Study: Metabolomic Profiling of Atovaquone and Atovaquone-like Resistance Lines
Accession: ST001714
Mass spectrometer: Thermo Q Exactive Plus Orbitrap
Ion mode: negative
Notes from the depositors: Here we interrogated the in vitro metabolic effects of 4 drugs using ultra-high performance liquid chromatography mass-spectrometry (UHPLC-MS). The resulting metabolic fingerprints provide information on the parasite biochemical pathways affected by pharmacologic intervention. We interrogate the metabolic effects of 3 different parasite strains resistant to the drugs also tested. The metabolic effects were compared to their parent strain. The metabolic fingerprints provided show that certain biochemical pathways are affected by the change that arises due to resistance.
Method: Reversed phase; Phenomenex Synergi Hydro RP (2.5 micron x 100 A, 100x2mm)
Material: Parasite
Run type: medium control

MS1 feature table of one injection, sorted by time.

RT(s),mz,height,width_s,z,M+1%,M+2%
78,146.059,1.3e5,8,-,-,-
78,395.116,1.3e5,8,-,-,-
78,243.038,1.2e5,7,-,-,-
78,310.114,9.1e4,9,-,-,-
78,228.062,8.6e4,8,-,-,-
79,286.102,5.5e5,7,1,11,-
79,368.105,1.4e5,7,-,-,-
79,559.122,1.1e5,6,-,-,-
79,284.098,1.1e5,8,-,-,-
79,450.108,9.8e4,5,-,-,-
79,532.111,8.1e4,7,-,-,-
79,641.125,8.0e4,6,-,-,-
79,113.036,4.7e5,11,-,-,-
79,127.051,4.1e5,6,-,-,-
79,313.113,3.8e5,8,1,15,-
79,328.045,3.4e5,8,-,-,-
79,245.075,2.8e5,7,-,-,-
79,423.158,1.7e5,6,-,-,-
79,492.050,1.6e5,6,-,-,-
79,271.091,1.2e5,7,-,-,-
79,574.054,1.2e5,5,-,-,-
79,354.089,1.1e5,7,-,-,-
79,305.079,9.8e4,8,-,-,-
79,284.086,8.3e4,5,-,-,-
79,436.092,8.2e4,9,-,-,-
80,260.998,4.5e5,12,-,-,-
80,128.035,3.0e5,8,-,-,-
80,410.048,2.7e5,7,-,-,-
80,141.000,2.5e5,9,-,-,-
80,299.097,2.4e5,8,-,-,-
80,141.035,2.3e5,5,-,-,-
80,298.102,1.8e5,8,-,-,-
80,420.074,1.5e5,5,-,-,-
80,319.173,1.3e5,8,-,-,-
80,380.105,9.6e4,5,-,-,-
81,419.103,1.4e5,6,-,-,-
81,338.071,1.3e5,8,-,-,-
81,477.119,1.1e5,9,-,-,-
81,354.048,9.2e4,8,-,-,-
81,162.077,3.6e5,17,-,-,-
81,502.077,1.4e5,5,-,-,-
81,692.122,1.2e5,6,-,-,-
81,518.054,1.2e5,8,-,-,-
82,528.116,2.0e5,7,1,19,-
82,458.042,1.9e5,8,-,-,-
82,337.100,1.9e5,6,-,-,-
82,222.098,1.5e5,22,-,-,-
82,332.090,1.2e5,6,-,-,-
82,132.049,1.1e5,12,-,-,-
82,349.099,9.9e4,6,-,-,-
82,688.078,4.2e5,9,1,23,-
82,364.110,3.6e5,7,1,17,-
82,310.149,3.0e5,8,1,15,-
82,241.080,3.0e5,8,1,10,-
82,294.119,3.0e5,7,-,-,-
82,770.081,2.8e5,10,1,24,-
82,268.091,2.7e5,7,-,-,-
82,446.113,2.7e5,7,-,-,-
82,267.096,2.1e5,6,-,-,-
82,540.045,1.7e5,8,-,-,-
82,610.119,1.6e5,7,-,-,-
82,212.033,1.6e5,8,-,-,-
82,301.084,1.3e5,6,-,-,-
82,556.159,1.3e5,7,1,26,-
82,227.078,1.2e5,6,-,-,-
82,474.155,1.2e5,8,-,-,-
82,774.126,1.2e5,7,-,-,-
82,350.094,1.1e5,7,-,-,-
82,583.108,1.0e5,3,-,-,-
82,436.051,9.4e4,7,-,-,-
82,432.097,9.3e4,8,-,-,-
82,182.043,8.8e4,8,-,-,-
82,501.106,8.8e4,6,-,-,-
82,272.045,8.2e4,8,-,-,-
82,704.051,8.1e4,9,-,-,-
83,415.107,4.3e5,6,1,17,-
83,497.110,3.1e5,6,1,20,-
83,376.039,2.1e5,8,-,-,-
83,392.153,1.8e5,7,-,-,-
83,661.117,1.7e5,6,1,29,-
83,622.049,1.3e5,8,-,-,-
83,294.036,1.1e5,7,-,-,-
83,323.083,1.0e5,8,-,-,-
84,579.113,2.5e5,6,1,20,-
84,333.104,4.9e5,6,1,15,-
85,743.120,1.2e5,8,-,-,-
85,186.052,1.2e5,12,-,-,-
85,114.044,8.2e4,5,-,-,-
86,130.087,2.1e5,13,-,-,-
86,146.065,4.2e5,6,-,-,-
88,141.038,9.3e4,16,-,-,-
88,141.000,1.6e5,9,-,-,-
89,141.001,1.4e5,5,-,-,-
91,141.002,8.3e4,8,-,-,-
91,278.064,4.6e5,3,1,11,-
91,608.090,3.9e5,3,1,15,-
91,690.093,2.0e5,3,1,20,-
91,772.096,1.2e5,3,1,36,-
91,542.060,8.3e4,3,-,-,-
92,747.151,1.5e5,4,-,-,-
92,417.124,1.3e5,4,1,19,-
92,499.126,9.0e4,4,-,-,-
92,583.145,4.8e5,9,1,24,-
92,665.148,2.7e5,4,1,28,-
92,378.055,1.3e5,12,-,-,-
92,296.052,1.1e5,12,-,-,-
92,460.058,1.0e5,4,-,-,-
92,505.186,9.9e4,8,1,21,-
93,253.117,4.4e5,8,1,10,-
93,335.123,4.2e5,5,1,19,-
93,640.202,4.0e5,8,1,31,7
93,116.084,3.3e5,2,1,7,40
93,722.205,2.2e5,8,-,-,-
93,435.112,1.2e5,8,-,-,-
93,116.048,1.2e5,2,-,-,-
93,392.178,8.9e4,5,-,-,-
93,474.181,8.8e4,5,-,-,-
93,269.112,2.4e5,6,-,-,-
93,463.162,2.2e5,8,1,15,-
93,353.109,1.1e5,6,-,-,-
93,352.110,9.7e4,10,-,-,-
93,213.085,9.7e4,8,-,-,-
93,199.072,9.0e4,8,-,-,-
94,257.112,5.7e5,6,-,-,-
94,104.035,4.1e5,3,-,-,-
94,154.062,4.0e5,9,-,-,-
94,117.068,3.9e5,3,-,-,-
94,214.049,2.9e5,9,1,9,9
94,779.263,1.9e5,6,1,35,-
94,366.126,1.8e5,10,-,-,-
94,451.226,1.5e5,6,-,-,-
94,410.167,1.1e5,5,-,-,-
94,409.168,1.0e5,5,-,-,-
94,403.141,9.5e4,8,-,-,-
94,562.244,9.3e4,5,-,-,-
94,382.157,8.3e4,6,-,-,-
95,270.107,5.9e5,6,1,9,6
95,312.165,5.4e5,8,1,13,-
95,697.260,4.5e5,5,1,28,-
95,672.315,4.0e5,4,1,33,-
95,754.318,3.6e5,5,1,36,-
95,271.106,3.3e5,5,1,11,10
95,208.119,2.8e5,6,1,9,-
95,212.059,2.8e5,6,-,-,-
95,520.219,2.6e5,4,1,15,-
95,423.183,2.2e5,6,1,18,-
95,237.145,1.9e5,6,-,-,-
95,293.123,1.7e5,6,1,17,-
95,236.030,1.2e5,6,-,-,-
95,290.183,1.2e5,5,-,-,-
95,256.130,2.0e5,5,-,-,-
95,174.030,1.6e5,9,-,-,-
95,492.170,1.0e5,5,-,-,-
95,226.106,1.0e5,8,-,-,-
96,104.035,3.4e5,13,-,-,-
96,172.073,1.9e5,4,-,-,-
96,268.068,8.2e4,6,-,-,-
96,184.059,3.1e5,8,-,-,-
96,116.081,2.0e5,5,-,-,-
96,116.049,1.5e5,5,-,-,-
96,116.094,1.4e5,3,-,-,-
96,346.083,1.4e5,12,-,-,-
96,116.056,1.3e5,3,-,-,-
96,111.020,1.2e5,12,-,-,-
96,116.087,9.1e4,5,-,-,-
96,115.894,8.9e4,6,-,-,-
96,255.989,8.9e4,8,-,-,-
96,116.053,8.1e4,2,-,-,-
96,116.088,8.1e4,5,-,-,-
96,517.115,8.0e4,10,-,-,-
97,116.085,2.4e5,4,-,-,-
97,285.107,1.9e5,11,1,10,-
97,406.104,1.7e5,12,-,-,-
98,297.107,1.1e5,5,-,-,-
98,274.061,1.0e5,11,-,-,-
98,460.058,9.6e4,9,-,-,-
98,394.168,9.7e4,12,-,-,-
99,140.999,1.3e5,4,-,-,-
99,747.151,1.1e5,6,1,35,-
99,240.049,1.0e5,7,-,-,-
99,172.073,3.5e5,6,1,9,-
99,116.059,1.3e5,3,-,-,-
100,608.090,2.9e5,7,1,22,-
100,146.082,1.5e5,18,-,-,-
100,307.089,1.5e5,11,-,-,-
100,772.096,1.1e5,7,-,-,-
101,690.093,1.4e5,8,1,26,-
103,306.026,4.8e5,13,1,19,-
103,140.999,1.2e5,4,-,-,-
103,295.052,1.1e5,13,-,-,-
103,473.074,8.4e4,11,-,-,-
104,551.032,5.5e5,11,1,15,-
104,224.023,5.4e5,15,1,22,-
104,255.107,4.4e5,15,1,9,-
104,633.035,2.7e5,11,-,-,-
104,337.110,1.9e5,12,-,-,-
104,333.054,8.4e4,14,-,-,-
105,377.055,8.2e4,11,-,-,-
105,391.071,1.5e5,12,1,15,-
105,567.006,1.1e5,12,1,19,-
